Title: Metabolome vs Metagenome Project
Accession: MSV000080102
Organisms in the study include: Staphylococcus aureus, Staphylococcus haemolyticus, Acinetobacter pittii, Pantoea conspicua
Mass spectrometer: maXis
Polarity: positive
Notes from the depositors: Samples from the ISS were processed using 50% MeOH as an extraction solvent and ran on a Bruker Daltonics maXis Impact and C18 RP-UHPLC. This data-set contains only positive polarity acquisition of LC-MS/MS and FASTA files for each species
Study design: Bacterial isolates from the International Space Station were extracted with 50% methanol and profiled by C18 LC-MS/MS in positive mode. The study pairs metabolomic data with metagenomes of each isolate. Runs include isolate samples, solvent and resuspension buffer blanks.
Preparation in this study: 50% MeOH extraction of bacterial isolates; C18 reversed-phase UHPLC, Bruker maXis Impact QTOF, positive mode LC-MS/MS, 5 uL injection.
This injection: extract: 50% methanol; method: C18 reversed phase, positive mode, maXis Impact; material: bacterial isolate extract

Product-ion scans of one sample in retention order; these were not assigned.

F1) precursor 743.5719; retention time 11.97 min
'87.049': 42,
'157.115': 69,
'175.145': 44,
'255.173': 53,
'313.221': 49,
'331.229': 43,
'351.248': 53,
'380.267': 53,
'389.273': 46,
'409.300': 83,
'429.321': 48,
'438.317': 78,
'438.821': 71,
'447.321': 42,
'454.739': 39,
'463.819': 46,
'467.337': 100,
'467.832': 54,
'493.353': 44,
'496.361': 41,
'525.381': 63,
'554.401': 61,
'554.908': 51,
'621.462': 41,
'685.260': 44,
'709.408': 42,
'710.772': 76,
'711.024': 41,
'740.036': 47,
'740.288': 64,
'740.783': 41,
'740.857': 58

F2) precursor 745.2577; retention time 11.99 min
'117.111': 4,
'146.121': 4,
'175.150': 4,
'215.166': 3,
'305.905': 4,
'322.237': 8,
'335.249': 3,
'351.260': 3,
'371.284': 5,
'380.283': 5,
'381.944': 3,
'389.298': 4,
'430.963': 3,
'438.336': 9,
'438.841': 5,
'447.338': 5,
'467.360': 9,
'496.386': 4,
'505.396': 4,
'513.990': 4,
'525.417': 7,
'525.465': 3,
'526.423': 4,
'554.446': 4,
'563.421': 5,
'584.446': 4,
'621.479': 5,
'621.529': 3,
'641.500': 3,
'641.996': 3,
'679.542': 4,
'745.256': 100

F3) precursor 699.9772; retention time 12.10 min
'125.081': 60,
'157.106': 57,
'172.109': 56,
'186.128': 60,
'210.120': 64,
'226.971': 68,
'244.173': 57,
'293.686': 57,
'371.249': 88,
'379.736': 59,
'387.249': 57,
'391.246': 60,
'392.931': 57,
'395.259': 60,
'401.261': 64,
'402.258': 56,
'409.279': 82,
'409.945': 74,
'445.294': 58,
'454.967': 57,
'467.315': 75,
'496.333': 88,
'500.080': 64,
'514.858': 64,
'555.870': 54,
'561.353': 58,
'576.717': 59,
'579.638': 71,
'583.891': 63,
'603.424': 73,
'641.475': 67,
'642.770': 61,
'670.480': 62,
'696.479': 57,
'696.748': 91,
'699.979': 100

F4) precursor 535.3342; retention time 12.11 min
'98.914': 8,
'120.092': 9,
'140.070': 14,
'173.084': 10,
'189.041': 10,
'199.060': 10,
'239.053': 7,
'254.963': 8,
'256.266': 9,
'277.147': 12,
'298.245': 8,
'301.067': 9,
'311.121': 8,
'315.185': 8,
'327.237': 9,
'329.203': 8,
'330.171': 11,
'343.238': 11,
'344.228': 8,
'345.201': 10,
'361.158': 13,
'364.953': 8,
'365.112': 9,
'376.084': 10,
'380.112': 8,
'400.187': 8,
'401.238': 9,
'409.189': 9,
'413.119': 9,
'423.163': 10,
'471.325': 9,
'532.396': 18,
'532.434': 9,
'533.331': 14,
'533.367': 12,
'535.332': 100

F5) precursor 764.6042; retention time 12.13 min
'157.143': 15,
'195.125': 12,
'215.170': 11,
'232.154': 13,
'317.210': 13,
'342.758': 12,
'355.223': 11,
'364.200': 11,
'437.005': 13,
'438.345': 13,
'438.837': 13,
'455.664': 12,
'474.714': 11,
'497.403': 11,
'503.723': 11,
'505.393': 13,
'525.920': 14,
'554.936': 12,
'556.764': 13,
'583.445': 16,
'583.948': 17,
'618.797': 12,
'679.527': 16,
'728.349': 13,
'728.573': 20,
'738.622': 13,
'744.684': 11,
'747.581': 17,
'761.098': 13,
'762.283': 14,
'762.552': 11,
'764.604': 100

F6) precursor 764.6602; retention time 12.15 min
'100.099': 10,
'117.111': 14,
'140.098': 12,
'141.100': 10,
'193.156': 13,
'204.148': 11,
'215.195': 11,
'273.231': 10,
'313.257': 10,
'356.914': 11,
'389.317': 20,
'416.018': 13,
'445.371': 11,
'456.300': 10,
'487.420': 10,
'487.898': 10,
'495.897': 10,
'496.417': 11,
'542.453': 10,
'552.926': 11,
'555.491': 12,
'571.470': 10,
'590.165': 13,
'612.515': 10,
'621.517': 11,
'721.799': 11,
'722.369': 10,
'728.609': 11,
'729.333': 11,
'738.644': 11,
'747.116': 12,
'747.877': 12,
'750.132': 10,
'750.505': 11,
'751.867': 12,
'764.657': 100

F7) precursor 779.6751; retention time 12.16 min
'157.156': 17,
'186.160': 18,
'195.162': 15,
'299.035': 15,
'303.099': 16,
'338.948': 18,
'371.304': 17,
'372.299': 15,
'373.302': 22,
'393.310': 16,
'409.352': 14,
'418.834': 17,
'429.358': 20,
'438.300': 17,
'493.734': 17,
'495.406': 17,
'496.388': 16,
'496.419': 27,
'538.441': 17,
'551.469': 15,
'708.925': 15,
'728.620': 14,
'736.594': 16,
'740.122': 18,
'744.000': 22,
'747.387': 16,
'747.622': 17,
'747.849': 16,
'748.361': 17,
'749.432': 14,
'750.047': 19,
'750.451': 16,
'774.594': 22,
'775.906': 19,
'776.657': 16,
'779.667': 100

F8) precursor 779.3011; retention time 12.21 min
'109.091': 17,
'157.141': 13,
'186.149': 13,
'196.050': 13,
'205.073': 14,
'342.267': 15,
'351.278': 12,
'352.266': 15,
'358.280': 17,
'373.285': 12,
'376.312': 12,
'380.299': 17,
'409.313': 13,
'431.332': 12,
'432.361': 14,
'438.837': 13,
'467.378': 14,
'479.372': 14,
'480.870': 12,
'525.413': 12,
'535.721': 14,
'547.277': 13,
'608.470': 14,
'665.567': 15,
'692.065': 14,
'739.622': 14,
'747.624': 16,
'758.097': 16,
'761.879': 15,
'775.653': 14,
'775.880': 12,
'776.113': 14,
'776.379': 15,
'776.429': 12,
'776.844': 15,
'779.302': 100

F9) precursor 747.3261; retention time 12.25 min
'102.078': 19,
'117.099': 18,
'177.137': 19,
'215.162': 21,
'247.856': 18,
'271.954': 22,
'313.238': 20,
'351.270': 23,
'371.945': 21,
'431.353': 20,
'434.661': 19,
'435.069': 19,
'447.038': 23,
'496.382': 33,
'524.050': 19,
'525.385': 27,
'532.072': 18,
'555.426': 20,
'561.439': 18,
'590.121': 20,
'612.472': 28,
'613.402': 23,
'616.463': 19,
'649.162': 19,
'699.529': 21,
'707.534': 25,
'711.039': 29,
'711.786': 18,
'728.533': 18,
'739.580': 19,
'744.077': 29,
'744.347': 23,
'744.901': 44,
'745.249': 24,
'745.578': 27,
'747.320': 100

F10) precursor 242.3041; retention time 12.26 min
'71.958': 10,
'81.884': 13,
'100.120': 32,
'101.128': 17,
'107.054': 14,
'107.981': 15,
'108.049': 13,
'115.968': 12,
'116.978': 10,
'121.851': 13,
'128.147': 18,
'129.938': 13,
'130.170': 15,
'132.095': 14,
'139.062': 12,
'142.170': 100,
'143.176': 16,
'145.073': 12,
'146.110': 16,
'174.991': 17,
'176.110': 17,
'184.220': 5,
'185.227': 9,
'186.080': 13,
'186.236': 60,
'198.251': 11,
'199.089': 15,
'199.148': 17,
'199.246': 17,
'211.137': 11,
'242.301': 54

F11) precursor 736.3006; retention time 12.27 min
'117.105': 24,
'187.145': 27,
'206.152': 27,
'230.144': 24,
'244.184': 50,
'273.209': 24,
'294.967': 26,
'323.242': 26,
'345.220': 26,
'351.241': 26,
'409.298': 40,
'409.797': 24,
'438.310': 29,
'467.840': 31,
'468.859': 25,
'488.017': 27,
'490.348': 25,
'494.025': 26,
'495.932': 24,
'496.367': 45,
'525.892': 29,
'554.407': 36,
'554.443': 39,
'566.411': 24,
'604.884': 25,
'691.523': 26,
'699.765': 26,
'699.807': 33,
'718.218': 28,
'721.786': 24,
'722.131': 30,
'732.531': 28,
'732.791': 26,
'733.048': 49,
'733.321': 32,
'736.299': 100

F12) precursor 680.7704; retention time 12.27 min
'229.159': 30,
'281.691': 29,
'295.223': 28,
'307.983': 29,
'342.251': 26,
'343.245': 34,
'366.249': 26,
'371.001': 27,
'379.268': 29,
'416.315': 30,
'435.314': 45,
'435.996': 29,
'438.317': 34,
'438.832': 45,
'458.977': 27,
'465.006': 27,
'481.853': 27,
'484.690': 29,
'513.065': 29,
'514.610': 28,
'518.713': 29,
'529.381': 27,
'553.914': 29,
'601.467': 29,
'603.458': 30,
'612.467': 38,
'628.113': 29,
'641.471': 33,
'649.162': 28,
'663.242': 27,
'677.776': 48,
'680.770': 100

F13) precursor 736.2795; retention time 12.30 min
'130.102': 10,
'146.099': 9,
'157.109': 11,
'302.722': 10,
'311.210': 10,
'311.978': 11,
'313.217': 12,
'343.227': 11,
'352.268': 10,
'380.272': 17,
'390.301': 10,
'409.296': 14,
'438.309': 15,
'447.309': 12,
'455.324': 9,
'468.004': 9,
'489.991': 10,
'496.355': 18,
'496.856': 12,
'525.859': 10,
'554.895': 19,
'563.386': 12,
'588.118': 9,
'612.443': 24,
'669.979': 11,
'679.505': 21,
'699.745': 9,
'700.001': 11,
'702.755': 11,
'703.490': 10,
'718.529': 9,
'722.017': 9,
'732.553': 10,
'733.025': 17,
'733.785': 9,
'736.278': 100

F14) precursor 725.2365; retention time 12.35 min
'124.081': 26,
'157.106': 28,
'332.890': 29,
'358.235': 27,
'377.244': 26,
'389.255': 34,
'429.281': 37,
'429.335': 26,
'438.288': 33,
'455.299': 28,
'473.968': 29,
'489.976': 28,
'496.327': 43,
'496.836': 37,
'505.339': 34,
'513.003': 30,
'525.859': 28,
'526.335': 27,
'538.347': 28,
'554.368': 48,
'567.049': 31,
'572.373': 29,
'583.391': 43,
'583.902': 46,
'609.079': 28,
'699.475': 34,
'701.685': 27,
'713.279': 28,
'715.969': 28,
'722.080': 35,
'722.244': 40,
'722.744': 33,
'723.687': 27,
'725.237': 100

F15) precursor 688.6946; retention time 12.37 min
'177.109': 20,
'228.805': 19,
'255.046': 28,
'297.037': 18,
'310.917': 18,
'335.209': 17,
'342.687': 17,
'371.734': 19,
'372.904': 19,
'373.231': 18,
'391.928': 19,
'438.280': 24,
'460.308': 18,
'489.802': 18,
'493.663': 22,
'496.319': 29,
'497.336': 20,
'519.332': 17,
'526.350': 18,
'561.366': 23,
'609.748': 19,
'659.552': 18,
'670.955': 17,
'685.192': 20,
'685.444': 21,
'686.429': 28,
'686.476': 17,
'688.692': 100

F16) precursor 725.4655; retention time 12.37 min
'157.120': 26,
'350.220': 13,
'409.755': 12,
'410.752': 16,
'415.922': 13,
'416.274': 12,
'429.951': 12,
'460.291': 22,
'467.286': 18,
'481.304': 15,
'496.326': 17,
'497.651': 13,
'524.326': 14,
'525.335': 28,
'526.355': 18,
'533.567': 14,
'553.046': 13,
'554.366': 26,
'566.011': 14,
'583.378': 18,
'611.388': 15,
'612.391': 16,
'664.975': 14,
'689.453': 15,
'700.466': 13,
'708.965': 13,
'721.288': 13,
'721.471': 14,
'721.720': 21,
'721.969': 41,
'722.249': 23,
'722.464': 26,
'725.473': 100

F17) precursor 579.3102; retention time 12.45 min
'156.978': 11,
'159.067': 9,
'165.108': 14,
'188.031': 13,
'194.001': 17,
'199.042': 10,
'218.059': 11,
'220.995': 9,
'241.021': 14,
'245.159': 9,
'255.021': 10,
'262.996': 8,
'267.093': 11,
'280.186': 12,
'309.057': 10,
'327.201': 18,
'328.211': 11,
'333.092': 13,
'349.076': 10,
'358.841': 14,
'359.070': 10,
'373.139': 10,
'373.207': 16,
'374.210': 10,
'395.055': 11,
'401.111': 11,
'415.207': 12,
'442.149': 10,
'482.104': 12,
'490.142': 15,
'493.195': 16,
'505.139': 9,
'520.194': 11,
'551.154': 10,
'577.402': 9,
'579.308': 100

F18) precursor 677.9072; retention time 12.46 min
'80.051': 36,
'102.058': 34,
'125.086': 35,
'132.977': 33,
'188.102': 33,
'273.168': 34,
'291.200': 31,
'295.705': 43,
'322.180': 31,
'339.164': 40,
'377.881': 36,
'389.235': 42,
'409.934': 33,
'452.758': 32,
'452.792': 36,
'505.302': 56,
'526.316': 42,
'526.981': 31,
'554.329': 36,
'554.861': 36,
'584.676': 33,
'584.714': 31,
'609.035': 32,
'612.870': 34,
'616.371': 42,
'621.371': 40,
'623.407': 33,
'641.895': 48,
'661.384': 37,
'674.408': 65,
'674.711': 33,
'674.897': 36,
'675.016': 54,
'675.197': 61,
'675.551': 34,
'677.908': 100

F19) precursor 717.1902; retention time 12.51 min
'90.973': 16,
'138.088': 16,
'173.105': 22,
'175.108': 17,
'194.989': 26,
'205.133': 15,
'215.152': 20,
'308.678': 15,
'313.179': 19,
'350.197': 16,
'351.202': 29,
'379.212': 15,
'380.231': 18,
'400.473': 19,
'410.244': 20,
'427.241': 16,
'467.298': 16,
'467.788': 22,
'502.809': 17,
'555.844': 23,
'667.588': 17,
'699.416': 15,
'700.175': 23,
'703.203': 15,
'713.647': 15,
'713.919': 30,
'714.097': 15,
'714.180': 80,
'714.428': 100,
'714.680': 16,
'714.904': 20,
'715.009': 15,
'715.196': 17,
'715.427': 24,
'717.185': 42

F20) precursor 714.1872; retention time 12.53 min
'117.083': 10,
'143.083': 12,
'175.127': 13,
'186.115': 16,
'313.185': 16,
'342.696': 10,
'369.986': 11,
'373.208': 17,
'380.229': 12,
'409.736': 10,
'438.260': 18,
'447.261': 24,
'458.275': 14,
'467.275': 18,
'473.974': 11,
'496.306': 17,
'505.300': 18,
'510.795': 10,
'525.327': 12,
'553.343': 10,
'554.331': 14,
'555.332': 12,
'583.355': 14,
'583.862': 12,
'605.367': 12,
'612.998': 10,
'680.424': 10,
'699.929': 14,
'710.695': 16,
'711.386': 22,
'711.442': 14,
'712.387': 11,
'712.630': 28,
'714.186': 100

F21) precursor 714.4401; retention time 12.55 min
'90.991': 13,
'99.072': 14,
'342.200': 19,
'351.188': 13,
'373.212': 21,
'380.228': 22,
'380.726': 20,
'395.228': 16,
'408.740': 18,
'409.253': 28,
'437.251': 15,
'438.260': 17,
'438.760': 14,
'448.833': 13,
'467.293': 17,
'467.791': 23,
'525.321': 20,
'525.826': 18,
'554.339': 27,
'584.346': 14,
'591.334': 13,
'611.885': 15,
'670.403': 17,
'681.956': 16,
'685.720': 14,
'700.183': 13,
'710.687': 29,
'710.932': 19,
'711.178': 17,
'711.393': 18,
'711.437': 21,
'714.438': 100

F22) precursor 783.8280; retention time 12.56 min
'167.117': 11,
'247.817': 12,
'371.221': 12,
'377.231': 10,
'408.250': 10,
'409.249': 10,
'435.254': 12,
'438.252': 9,
'438.762': 11,
'447.263': 14,
'467.946': 10,
'495.803': 10,
'496.305': 16,
'566.337': 9,
'583.846': 10,
'612.372': 18,
'621.381': 14,
'632.411': 11,
'634.518': 10,
'723.909': 9,
'725.183': 11,
'728.470': 20,
'737.396': 13,
'747.208': 15,
'750.690': 15,
'750.959': 10,
'751.222': 11,
'761.822': 12,
'764.480': 10,
'767.495': 10,
'771.150': 11,
'778.482': 9,
'780.741': 11,
'781.235': 11,
'781.613': 12,
'783.827': 100

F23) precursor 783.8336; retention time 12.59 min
'117.086': 11,
'191.778': 9,
'211.128': 8,
'374.259': 8,
'380.213': 8,
'380.721': 8,
'396.235': 10,
'424.959': 7,
'438.260': 12,
'467.778': 14,
'486.794': 9,
'487.311': 8,
'524.319': 8,
'525.389': 8,
'554.075': 8,
'554.847': 12,
'570.673': 8,
'612.379': 9,
'650.886': 11,
'661.416': 8,
'662.418': 9,
'680.415': 8,
'680.898': 9,
'710.722': 10,
'711.088': 11,
'748.493': 10,
'750.474': 8,
'750.716': 13,
'750.964': 16,
'765.745': 8,
'777.706': 8,
'778.904': 11,
'779.675': 12,
'780.525': 8,
'780.780': 8,
'783.832': 100

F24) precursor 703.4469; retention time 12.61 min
'192.910': 20,
'198.119': 27,
'244.158': 21,
'247.821': 23,
'274.163': 20,
'315.182': 23,
'322.187': 28,
'327.389': 24,
'380.231': 28,
'385.900': 20,
'385.990': 22,
'389.235': 23,
'390.899': 22,
'409.259': 21,
'422.259': 20,
'435.270': 22,
'438.766': 25,
'447.273': 20,
'467.296': 23,
'496.310': 22,
'512.056': 26,
'527.328': 20,
'569.304': 25,
'571.016': 23,
'583.846': 21,
'641.923': 28,
'680.551': 21,
'699.687': 22,
'700.363': 23,
'700.433': 73,
'700.709': 23,
'701.909': 27,
'703.446': 100

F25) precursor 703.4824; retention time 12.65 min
'87.065': 12,
'89.060': 12,
'140.072': 13,
'158.966': 15,
'175.135': 14,
'186.125': 18,
'232.114': 13,
'305.883': 13,
'326.805': 12,
'371.245': 12,
'402.285': 13,
'408.258': 15,
'433.824': 14,
'435.279': 11,
'438.792': 21,
'459.293': 11,
'475.052': 11,
'496.337': 14,
'511.596': 11,
'527.021': 12,
'550.604': 11,
'554.882': 18,
'571.060': 11,
'641.440': 15,
'641.949': 16,
'688.465': 18,
'699.460': 14,
'699.720': 20,
'700.232': 11,
'700.480': 23,
'703.482': 100

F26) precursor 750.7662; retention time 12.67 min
'118.096': 15,
'156.084': 17,
'158.969': 21,
'197.119': 18,
'206.146': 20,
'273.205': 16,
'308.202': 17,
'322.216': 17,
'338.891': 15,
'343.230': 32,
'357.906': 37,
'389.256': 23,
'409.975': 17,
'416.279': 18,
'438.290': 18,
'454.656': 16,
'466.307': 16,
'479.320': 15,
'496.347': 24,
'505.348': 21,
'506.661': 17,
'545.382': 17,
'554.882': 26,
'575.065': 16,
'583.395': 29,
'584.405': 26,
'699.489': 16,
'714.503': 27,
'714.940': 16,
'717.768': 16,
'730.517': 15,
'747.327': 16,
'747.514': 16,
'750.764': 100

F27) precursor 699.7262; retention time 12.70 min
'146.108': 44,
'151.090': 39,
'157.105': 57,
'157.132': 41,
'233.178': 40,
'273.186': 39,
'351.233': 38,
'380.259': 41,
'380.757': 61,
'402.263': 38,
'409.273': 69,
'412.268': 38,
'415.941': 67,
'416.943': 46,
'420.295': 43,
'431.284': 39,
'435.294': 78,
'438.795': 47,
'460.303': 61,
'463.299': 41,
'468.319': 43,
'474.316': 50,
'496.345': 61,
'514.016': 42,
'527.211': 37,
'541.960': 40,
'543.873': 39,
'552.063': 46,
'554.383': 48,
'554.872': 63,
'596.070': 47,
'640.426': 37,
'681.222': 38,
'699.732': 100

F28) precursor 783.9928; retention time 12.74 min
'101.078': 5,
'117.112': 5,
'215.191': 5,
'313.248': 7,
'313.755': 6,
'351.280': 5,
'373.284': 5,
'379.801': 6,
'380.309': 6,
'389.312': 10,
'417.821': 6,
'432.236': 5,
'438.366': 7,
'447.367': 7,
'487.735': 6,
'493.393': 5,
'496.429': 5,
'505.437': 5,
'525.443': 7,
'553.469': 7,
'583.986': 6,
'595.250': 5,
'673.487': 6,
'700.090': 6,
'730.022': 6,
'736.110': 6,
'743.614': 6,
'747.856': 6,
'750.618': 6,
'750.865': 11,
'751.111': 6,
'751.351': 6,
'764.635': 6,
'765.899': 6,
'781.619': 5,
'783.995': 100

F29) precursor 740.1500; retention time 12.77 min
'175.174': 28,
'186.165': 44,
'217.169': 32,
'248.213': 34,
'273.236': 27,
'322.269': 28,
'351.298': 27,
'371.323': 31,
'380.333': 46,
'389.336': 35,
'467.412': 75,
'468.410': 31,
'468.721': 27,
'474.784': 33,
'476.392': 30,
'507.449': 28,
'573.152': 30,
'590.820': 29,
'658.222': 27,
'670.644': 27,
'679.590': 37,
'691.846': 31,
'692.056': 28,
'703.362': 30,
'703.614': 33,
'704.114': 52,
'704.865': 32,
'708.983': 31,
'726.137': 27,
'728.636': 37,
'736.672': 32,
'736.893': 40,
'737.172': 37,
'738.419': 28,
'740.151': 100

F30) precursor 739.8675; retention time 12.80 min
'111.093': 13,
'117.114': 12,
'177.143': 16,
'351.955': 13,
'380.811': 12,
'397.001': 13,
'402.327': 13,
'416.685': 15,
'429.678': 24,
'435.359': 13,
'438.351': 17,
'439.359': 13,
'455.706': 15,
'458.422': 13,
'466.889': 12,
'467.921': 14,
'496.411': 17,
'496.912': 22,
'512.764': 13,
'526.113': 17,
'554.475': 14,
'554.945': 23,
'669.574': 12,
'671.107': 12,
'679.586': 14,
'682.502': 15,
'703.579': 21,
'725.624': 14,
'726.099': 13,
'736.356': 36,
'737.619': 31,
'739.870': 100

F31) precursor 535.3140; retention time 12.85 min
'107.967': 13,
'113.137': 14,
'141.126': 11,
'145.102': 17,
'165.922': 8,
'172.119': 12,
'187.069': 10,
'199.047': 10,
'208.112': 9,
'210.989': 8,
'230.079': 10,
'243.079': 9,
'243.169': 9,
'248.044': 12,
'255.053': 8,
'256.261': 11,
'262.056': 8,
'276.999': 10,
'280.031': 9,
'288.832': 10,
'331.179': 11,
'334.956': 11,
'351.147': 9,
'394.949': 12,
'441.400': 11,
'453.146': 10,
'469.363': 11,
'489.037': 9,
'489.314': 11,
'491.198': 9,
'491.249': 10,
'492.208': 10,
'493.346': 9,
'532.503': 9,
'533.251': 9,
'535.312': 100

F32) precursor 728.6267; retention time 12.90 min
'157.108': 13,
'183.054': 15,
'214.097': 14,
'215.143': 14,
'252.923': 15,
'300.156': 13,
'357.835': 16,
'371.187': 15,
'379.182': 14,
'389.191': 19,
'397.196': 13,
'406.196': 13,
'410.212': 13,
'429.880': 15,
'435.213': 13,
'467.234': 22,
'496.255': 17,
'497.255': 22,
'503.245': 15,
'512.584': 14,
'525.271': 14,
'574.329': 14,
'581.641': 13,
'583.311': 15,
'600.984': 14,
'621.321': 15,
'643.991': 13,
'672.853': 14,
'681.105': 15,
'704.568': 14,
'705.397': 15,
'714.629': 14,
'724.991': 13,
'725.129': 15,
'725.367': 13,
'728.629': 100

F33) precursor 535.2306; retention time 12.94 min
'90.960': 10,
'95.066': 10,
'147.044': 11,
'160.945': 13,
'162.970': 11,
'177.971': 13,
'184.010': 11,
'219.031': 23,
'220.956': 13,
'223.983': 12,
'226.753': 13,
'231.056': 12,
'234.970': 13,
'260.129': 10,
'260.780': 11,
'266.993': 11,
'315.136': 11,
'331.129': 10,
'335.113': 10,
'352.209': 10,
'367.017': 11,
'374.998': 10,
'396.261': 12,
'399.207': 10,
'414.024': 11,
'456.808': 10,
'460.718': 10,
'478.084': 10,
'480.687': 11,
'494.950': 10,
'499.360': 10,
'532.362': 13,
'532.413': 10,
'532.762': 10,
'533.193': 11,
'535.225': 100

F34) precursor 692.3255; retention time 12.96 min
'115.057': 38,
'147.075': 42,
'157.067': 39,
'215.099': 44,
'237.088': 39,
'292.126': 42,
'296.991': 39,
'352.156': 46,
'371.162': 54,
'377.168': 40,
'390.926': 39,
'397.176': 48,
'400.183': 48,
'415.854': 50,
'425.189': 54,
'429.204': 37,
'454.534': 45,
'454.864': 41,
'459.867': 37,
'467.213': 39,
'467.722': 43,
'485.395': 39,
'493.897': 47,
'525.248': 58,
'577.453': 43,
'678.057': 39,
'688.720': 39,
'689.061': 40,
'689.304': 39,
'689.393': 43,
'690.103': 42,
'692.318': 100

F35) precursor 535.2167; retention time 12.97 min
'122.074': 10,
'140.038': 9,
'158.841': 10,
'158.931': 9,
'159.004': 8,
'161.020': 11,
'162.968': 13,
'170.935': 8,
'172.033': 9,
'177.091': 8,
'178.956': 9,
'180.993': 9,
'184.975': 9,
'194.963': 10,
'204.787': 11,
'208.961': 10,
'212.971': 8,
'238.139': 10,
'240.997': 8,
'242.741': 11,
'255.013': 8,
'267.010': 12,
'270.827': 9,
'301.154': 8,
'308.068': 11,
'351.155': 11,
'363.028': 9,
'366.129': 10,
'373.170': 11,
'409.113': 8,
'410.094': 10,
'423.162': 11,
'431.190': 10,
'446.135': 10,
'533.270': 8,
'535.215': 100

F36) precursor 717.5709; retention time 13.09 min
'81.055': 13,
'85.046': 12,
'115.050': 9,
'183.064': 11,
'186.082': 14,
'194.956': 10,
'215.097': 17,
'289.796': 10,
'325.284': 9,
'380.164': 10,
'392.147': 10,
'407.171': 9,
'408.672': 10,
'409.172': 17,
'415.856': 9,
'436.179': 9,
'454.196': 10,
'467.205': 10,
'505.217': 18,
'551.891': 10,
'566.240': 10,
'571.578': 10,
'612.286': 12,
'641.299': 13,
'670.811': 9,
'706.103': 10,
'713.816': 16,
'714.066': 11,
'714.323': 10,
'714.829': 9,
'717.571': 100

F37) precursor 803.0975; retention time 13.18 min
'72.004': 10,
'101.047': 10,
'117.072': 8,
'186.095': 8,
'190.092': 10,
'199.095': 9,
'220.967': 11,
'235.124': 8,
'306.154': 8,
'363.107': 8,
'389.193': 8,
'409.211': 14,
'437.206': 9,
'438.224': 15,
'438.729': 11,
'454.892': 9,
'467.241': 15,
'493.243': 9,
'496.262': 15,
'496.761': 11,
'507.265': 10,
'555.302': 11,
'570.952': 8,
'640.340': 9,
'641.829': 10,
'670.453': 9,
'737.398': 15,
'740.374': 10,
'754.678': 9,
'765.140': 10,
'765.419': 11,
'765.683': 10,
'765.899': 9,
'777.416': 8,
'801.425': 10,
'803.102': 100

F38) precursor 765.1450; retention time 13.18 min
'117.070': 16,
'133.073': 13,
'199.075': 16,
'202.990': 13,
'215.107': 13,
'244.140': 14,
'257.809': 19,
'305.823': 15,
'378.192': 14,
'380.693': 13,
'400.703': 13,
'409.715': 13,
'448.719': 13,
'454.915': 27,
'467.241': 24,
'467.753': 13,
'473.906': 13,
'479.226': 15,
'493.248': 13,
'498.573': 14,
'516.259': 13,
'526.526': 18,
'532.279': 15,
'575.311': 18,
'583.296': 25,
'606.298': 15,
'681.134': 13,
'684.375': 14,
'687.041': 13,
'717.379': 19,
'728.609': 14,
'728.889': 16,
'729.128': 16,
'761.616': 15,
'763.369': 15,
'765.152': 100

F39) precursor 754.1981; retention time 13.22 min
'124.076': 14,
'157.089': 15,
'175.116': 15,
'233.163': 16,
'235.147': 16,
'313.175': 13,
'315.010': 18,
'350.691': 13,
'352.193': 13,
'352.320': 14,
'371.231': 15,
'390.211': 15,
'408.733': 13,
'409.736': 16,
'410.245': 14,
'416.907': 15,
'447.250': 19,
'467.270': 25,
'497.964': 17,
'535.969': 14,
'546.313': 16,
'679.421': 26,
'700.432': 14,
'715.333': 18,
'717.431': 17,
'717.568': 18,
'739.917': 13,
'739.955': 14,
'740.431': 14,
'744.857': 14,
'750.455': 15,
'750.928': 14,
'750.961': 20,
'751.429': 16,
'754.200': 100

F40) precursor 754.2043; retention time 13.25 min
'140.053': 12,
'157.090': 13,
'173.108': 15,
'197.107': 14,
'247.803': 13,
'255.038': 13,
'267.158': 12,
'275.155': 15,
'278.993': 13,
'313.184': 15,
'328.169': 14,
'342.206': 12,
'371.204': 15,
'380.218': 15,
'380.724': 17,
'380.971': 14,
'390.834': 13,
'435.250': 15,
'438.252': 18,
'438.747': 23,
'444.011': 13,
'461.808': 13,
'492.949': 13,
'536.050': 12,
'554.832': 12,
'584.320': 13,
'663.066': 12,
'669.413': 13,
'702.903': 14,
'717.748': 12,
'718.456': 15,
'750.686': 12,
'750.929': 13,
'751.219': 19,
'751.632': 15,
'754.200': 100
